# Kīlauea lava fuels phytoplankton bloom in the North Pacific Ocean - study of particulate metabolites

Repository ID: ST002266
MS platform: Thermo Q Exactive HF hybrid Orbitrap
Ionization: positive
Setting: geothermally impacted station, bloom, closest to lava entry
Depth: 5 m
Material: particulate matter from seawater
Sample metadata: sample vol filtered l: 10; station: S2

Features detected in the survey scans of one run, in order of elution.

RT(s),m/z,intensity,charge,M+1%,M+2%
506,188.5634,2.2e5,-,-,-
506,415.2328,8.9e4,-,-,-
507,450.2699,8.8e4,-,-,-
507,433.2432,4.0e4,-,-,-
507,228.1959,3.6e5,1,14,-
507,126.0055,7.3e4,-,-,-
507,199.9880,8.4e5,-,-,-
507,293.2110,7.0e4,-,-,-
507,664.1954,6.1e4,-,-,-
508,209.0767,8.0e4,-,-,-
508,102.0275,7.7e4,-,-,-
508,226.1276,8.1e4,-,-,-
508,376.3058,4.6e4,-,-,-
509,331.2479,5.6e5,1,19,-
509,313.2373,3.5e5,1,24,-
509,295.2268,3.4e5,1,23,-
509,353.2299,2.0e5,1,21,-
509,277.2163,5.5e4,-,-,-
509,348.2745,5.0e4,-,-,-
509,268.1543,4.6e4,-,-,-
509,276.9889,4.5e4,-,-,-
510,111.0206,4.8e5,-,-,-
510,363.1933,5.2e4,-,-,-
510,449.1491,4.8e4,-,-,-
510,536.2707,4.8e4,-,-,-
510,200.9912,5.6e4,-,-,-
510,197.0202,5.3e4,-,-,-
510,144.9709,4.0e4,-,-,-
510,156.9906,1.9e5,-,-,-
511,111.0206,4.6e5,-,-,-
511,269.2112,2.6e5,1,20,-
511,188.5634,1.9e5,-,-,-
512,397.3062,6.1e4,-,-,-
512,197.0202,5.5e4,-,-,-
512,251.2007,5.5e4,-,-,-
512,141.9835,4.1e4,-,-,-
513,172.1696,9.0e4,-,-,-
513,102.0917,7.3e4,-,-,-
514,276.0148,8.0e4,-,-,-
514,235.1330,4.2e4,-,-,-
514,171.0057,2.1e5,-,-,-
514,124.0428,1.0e5,-,-,-
515,94.5463,2.1e5,-,-,-
515,258.2066,1.2e5,-,-,-
515,240.1959,1.1e5,-,-,-
516,188.5635,1.8e5,-,-,-
516,156.9907,1.7e5,-,-,-
516,328.1643,5.2e4,-,-,-
516,111.5220,4.0e4,-,-,-
516,372.1908,4.3e4,-,-,-
517,111.0206,5.1e5,-,-,-
517,311.1854,4.8e5,1,18,-
517,317.1960,7.1e4,-,-,-
518,141.9835,4.6e4,-,-,-
518,227.1642,4.3e4,-,-,-
518,245.1749,2.0e5,-,-,-
518,365.1751,1.1e5,-,-,-
518,102.0917,7.3e4,-,-,-
518,203.6044,7.0e4,-,-,-
518,183.0911,5.3e4,-,-,-
519,95.0497,1.9e5,-,-,-
519,271.0029,5.3e4,-,-,-
520,156.9907,2.0e5,-,-,-
520,297.2425,4.7e4,-,-,-
520,295.2269,5.6e5,1,19,-
520,675.2660,4.9e4,-,-,-
520,353.2300,4.7e5,1,18,-
520,376.3059,1.0e5,-,-,-
520,277.2163,7.5e4,-,-,-
520,205.6144,5.6e4,-,-,-
521,313.2374,3.9e5,1,20,-
521,226.1277,8.7e4,-,-,-
521,348.2746,5.6e4,-,-,-
521,549.2547,4.8e4,-,-,-
521,141.9835,4.7e4,-,-,-
521,156.9907,1.9e5,-,-,-
521,257.1748,7.2e4,-,-,-
522,566.2811,1.2e5,1,28,-
522,122.5370,4.7e4,-,-,-
522,144.9687,4.4e4,-,-,-
522,111.0206,5.1e5,-,-,-
522,188.5635,1.9e5,-,-,-
522,201.5887,5.6e4,-,-,-
523,240.2323,7.1e4,-,-,-
523,222.5988,6.4e4,-,-,-
523,343.2956,4.7e5,1,22,-
523,95.0496,2.1e5,-,-,-
523,277.1800,7.0e4,-,-,-
523,297.2425,5.1e4,-,-,-
524,209.0768,9.4e4,-,-,-
524,111.0237,4.3e4,-,-,-
525,95.0496,2.1e5,1,9,-
525,167.0703,4.6e4,-,-,-
525,166.1591,4.0e4,-,-,-
525,111.0920,5.9e4,-,-,-
526,149.0234,2.4e5,-,-,-
526,387.1804,2.8e5,1,19,-
526,404.2070,1.9e5,1,22,-
526,432.2384,1.2e5,1,28,-
526,102.0917,7.2e4,-,-,-
526,198.0172,4.0e4,-,-,-
526,94.5461,2.2e5,-,-,-
526,267.1955,4.1e4,-,-,-
527,156.9907,2.1e5,-,-,-
527,102.0916,7.1e4,-,-,-
527,141.9833,4.4e4,-,-,-
527,222.5991,6.1e4,-,-,-
528,95.0496,2.1e5,-,-,-
528,229.1799,4.4e4,-,-,-
528,104.0307,6.0e5,-,-,-
528,269.2112,1.0e5,-,-,-
528,331.2479,4.0e4,-,-,-
529,102.0917,6.5e4,-,-,-
529,195.1017,1.3e5,-,-,-
529,367.2247,8.7e4,-,-,-
529,272.2220,7.0e4,-,-,-
529,331.2035,6.5e4,-,-,-
529,213.1850,5.1e4,-,-,-
530,209.0768,7.6e4,-,-,-
530,111.5222,5.5e4,-,-,-
530,141.9833,4.1e4,-,-,-
531,95.0496,2.0e5,-,-,-
531,103.0323,1.8e5,-,-,-
531,167.0703,5.4e4,-,-,-
532,222.6011,5.5e4,-,-,-
533,95.0496,2.0e5,-,-,-
533,188.5635,1.9e5,-,-,-
533,102.5328,3.7e5,-,-,-
533,102.0917,8.6e4,-,-,-
533,283.1904,5.4e4,-,-,-
534,111.5220,4.6e4,-,-,-
534,358.2589,7.6e4,-,-,-
534,197.0202,6.5e4,-,-,-
534,137.0598,4.2e4,-,-,-
534,295.1905,3.1e5,1,19,-
534,277.1800,2.5e5,1,19,-
534,230.2480,9.7e4,-,-,-
534,335.1829,4.2e4,-,-,-
534,297.2425,4.0e4,-,-,-
535,249.1486,7.5e4,-,-,-
535,344.2433,5.2e4,-,-,-
535,267.1592,1.9e5,1,16,-
536,94.5461,2.0e5,-,-,-
536,111.0206,4.9e5,-,-,-
537,156.9906,1.9e5,-,-,-
537,102.0410,8.3e4,-,-,-
537,311.2217,4.3e4,-,-,-
537,638.3022,1.9e5,1,33,-
537,621.2756,1.2e5,-,-,-
537,102.0269,9.4e4,-,-,-
537,307.2267,5.7e4,-,-,-
537,289.1070,1.3e5,-,-,-
537,244.2272,5.6e4,-,-,-
537,643.2574,4.5e4,-,-,-
538,188.5634,1.8e5,2,12,-
538,95.0496,1.8e5,-,-,-
538,267.1955,8.7e4,-,-,-
538,222.5992,6.0e4,-,-,-
538,200.9913,4.8e4,-,-,-
538,399.1701,4.8e4,-,-,-
539,135.0966,7.5e5,1,14,-
539,192.0957,7.5e5,1,11,-
539,102.1281,2.5e5,-,-,-
539,193.1021,2.4e5,1,23,-
539,359.2429,1.6e5,1,32,-
539,315.1881,1.5e5,-,-,-
539,231.1380,6.5e4,-,-,-
539,136.1000,5.9e4,-,-,-
539,164.1009,5.3e4,-,-,-
539,313.1787,2.1e5,-,-,-
539,134.0903,1.3e5,-,-,-
540,307.0965,7.8e4,-,-,-
540,355.1752,4.8e4,-,-,-
540,141.9834,4.6e4,-,-,-
540,156.9906,1.7e5,-,-,-
540,102.0917,6.6e4,-,-,-
540,153.1274,5.1e4,-,-,-
541,269.2112,6.0e4,-,-,-
542,188.5634,1.9e5,-,-,-
542,196.5966,5.0e4,-,-,-
542,131.5336,2.8e5,-,-,-
542,172.9564,4.8e5,-,-,-
543,291.1227,2.4e5,1,20,-
543,95.0496,1.8e5,-,-,-
543,221.0767,8.3e4,-,-,-
543,156.9906,1.8e5,-,-,-
543,275.4506,1.0e5,-,-,-
543,273.1047,9.7e4,-,-,-
543,222.6002,8.7e4,-,-,-
544,111.5411,4.8e5,-,-,-
544,102.0917,6.3e4,-,-,-
544,157.0285,2.4e5,-,-,-
544,224.0117,1.5e5,-,-,-
544,110.5190,1.4e5,-,-,-
544,184.0374,7.5e4,-,-,-
544,256.2632,6.7e4,-,-,-
544,318.2811,6.3e4,-,-,-
544,323.2216,5.5e4,-,-,-
544,112.0374,4.6e4,-,-,-
544,156.9906,2.0e5,-,-,-
